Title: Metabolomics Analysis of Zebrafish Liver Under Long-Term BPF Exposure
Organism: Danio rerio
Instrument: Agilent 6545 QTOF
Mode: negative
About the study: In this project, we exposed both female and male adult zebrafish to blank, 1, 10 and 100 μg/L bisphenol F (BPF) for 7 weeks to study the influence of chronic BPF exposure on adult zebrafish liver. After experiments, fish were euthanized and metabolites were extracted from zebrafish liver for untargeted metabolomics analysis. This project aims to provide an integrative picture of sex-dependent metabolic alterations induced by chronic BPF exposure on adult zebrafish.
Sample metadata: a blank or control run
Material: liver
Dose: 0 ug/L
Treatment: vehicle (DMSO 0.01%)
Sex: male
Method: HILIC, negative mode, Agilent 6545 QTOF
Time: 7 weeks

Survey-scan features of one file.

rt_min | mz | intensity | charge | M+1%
9.32 | 143.1 | 2.7e2 | - | -
9.32 | 121.0 | 2.7e2 | - | -
9.67 | 145.0 | 2.6e2 | - | -
9.78 | 115.1 | 3.4e2 | - | -
9.82 | 85.0 | 3.0e2 | - | -
9.85 | 339.9 | 2.5e2 | - | -
10.05 | 85.0 | 2.8e2 | - | -
10.18 | 191.0 | 3.3e2 | - | -
10.45 | 339.9 | 2.7e2 | - | -
10.48 | 293.2 | 3.7e2 | - | -
10.53 | 157.0 | 2.5e2 | - | -
10.68 | 116.9 | 2.8e2 | - | -
10.79 | 115.1 | 3.4e2 | - | -
11.08 | 194.9 | 3.2e2 | - | -
11.34 | 250.0 | 3.0e2 | - | -
11.37 | 133.0 | 3.4e2 | - | -
11.46 | 116.9 | 2.9e2 | - | -
11.56 | 143.1 | 2.6e2 | - | -
11.66 | 115.1 | 3.2e2 | - | -
11.89 | 115.1 | 3.2e2 | - | -
12.07 | 293.2 | 4.0e2 | - | -
12.09 | 115.1 | 3.3e2 | - | -
12.14 | 85.0 | 2.8e2 | - | -
12.34 | 133.0 | 3.1e2 | - | -
12.53 | 97.0 | 4.2e2 | - | -
12.63 | 115.1 | 2.9e2 | - | -
13.16 | 133.0 | 2.8e2 | - | -
13.28 | 97.0 | 3.8e2 | - | -
13.31 | 115.1 | 2.8e2 | - | -
14.11 | 133.0 | 3.6e2 | - | -
14.74 | 105.9 | 3.1e2 | - | -
15.95 | 97.0 | 3.7e2 | - | -
16.03 | 85.0 | 2.6e2 | - | -
16.08 | 281.0 | 2.7e2 | - | -
16.10 | 196.0 | 3.1e2 | - | -
16.12 | 325.0 | 3.8e2 | - | -
16.12 | 183.0 | 3.3e2 | - | -
16.37 | 491.0 | 3.3e2 | - | -
16.37 | 265.0 | 2.8e2 | - | -
16.42 | 415.0 | 2.5e2 | - | -
16.62 | 196.0 | 3.6e2 | - | -
16.63 | 265.0 | 2.7e2 | - | -
16.68 | 85.0 | 3.0e2 | - | -
16.70 | 491.0 | 2.5e2 | - | -
16.77 | 183.0 | 2.8e2 | - | -
16.88 | 103.0 | 3.0e2 | - | -
16.95 | 249.0 | 3.3e2 | - | -
17.00 | 281.0 | 3.3e2 | - | -
17.10 | 491.0 | 2.7e2 | - | -
17.13 | 103.0 | 3.2e2 | - | -
17.27 | 325.0 | 2.9e2 | - | -
17.32 | 281.0 | 2.9e2 | - | -
17.42 | 491.0 | 2.6e2 | - | -
17.55 | 984.0 | 3.9e2 | - | -
17.62 | 85.0 | 3.0e2 | - | -
17.65 | 491.0 | 3.1e2 | - | -
17.65 | 281.0 | 2.9e2 | - | -
18.15 | 85.0 | 3.2e2 | - | -
18.15 | 491.0 | 2.9e2 | - | -
18.24 | 196.0 | 3.6e2 | - | -
18.42 | 85.0 | 3.2e2 | - | -
18.47 | 491.0 | 2.7e2 | - | -
18.50 | 281.0 | 2.5e2 | - | -
18.54 | 246.0 | 2.8e2 | - | -
18.64 | 249.0 | 4.4e2 | - | -
18.64 | 85.0 | 3.3e2 | - | -
18.70 | 491.0 | 2.8e2 | - | -
18.79 | 281.0 | 2.6e2 | - | -
18.95 | 281.0 | 2.9e2 | - | -
18.95 | 85.0 | 2.7e2 | - | -
18.99 | 325.0 | 2.7e2 | - | -
19.05 | 103.0 | 3.3e2 | - | -
19.15 | 85.0 | 3.3e2 | - | -
19.67 | 196.0 | 2.9e2 | - | -
19.70 | 491.0 | 2.6e2 | - | -
19.70 | 95.0 | 2.4e2 | - | -
19.79 | 281.0 | 2.8e2 | - | -
19.87 | 103.0 | 3.1e2 | - | -
19.89 | 491.0 | 2.8e2 | - | -
19.97 | 325.0 | 2.7e2 | - | -
20.02 | 196.0 | 3.3e2 | - | -
20.02 | 103.0 | 3.2e2 | - | -
20.05 | 85.0 | 3.0e2 | - | -
20.20 | 281.0 | 3.2e2 | - | -
20.29 | 246.0 | 3.3e2 | - | -
20.37 | 103.0 | 3.2e2 | - | -
20.90 | 196.0 | 3.0e2 | - | -
20.94 | 85.0 | 3.0e2 | - | -
21.22 | 491.0 | 2.6e2 | - | -
21.27 | 103.0 | 3.2e2 | - | -
21.27 | 281.0 | 3.1e2 | - | -
21.29 | 196.0 | 2.8e2 | - | -
21.44 | 99.0 | 3.9e2 | - | -
21.62 | 281.0 | 2.8e2 | - | -
21.72 | 246.0 | 2.8e2 | - | -
21.86 | 281.0 | 2.7e2 | - | -
21.89 | 183.0 | 2.6e2 | - | -
21.92 | 85.0 | 3.3e2 | - | -
22.01 | 196.0 | 3.0e2 | - | -
22.06 | 281.0 | 3.0e2 | - | -
22.24 | 325.0 | 2.4e2 | - | -
22.39 | 103.0 | 2.9e2 | - | -
22.42 | 95.0 | 2.9e2 | - | -
22.56 | 249.0 | 3.7e2 | - | -
22.74 | 246.0 | 2.8e2 | - | -
22.76 | 281.0 | 3.2e2 | - | -
22.82 | 265.0 | 2.9e2 | - | -
22.84 | 85.0 | 3.0e2 | - | -
22.86 | 196.0 | 2.9e2 | - | -
22.96 | 491.0 | 2.6e2 | - | -
23.01 | 103.0 | 3.0e2 | - | -
23.21 | 281.0 | 3.0e2 | - | -
23.22 | 196.0 | 3.2e2 | - | -
23.36 | 325.0 | 2.7e2 | - | -
23.69 | 95.0 | 3.1e2 | - | -
23.74 | 281.0 | 2.8e2 | - | -
23.76 | 491.0 | 3.1e2 | - | -
23.81 | 85.0 | 3.0e2 | - | -
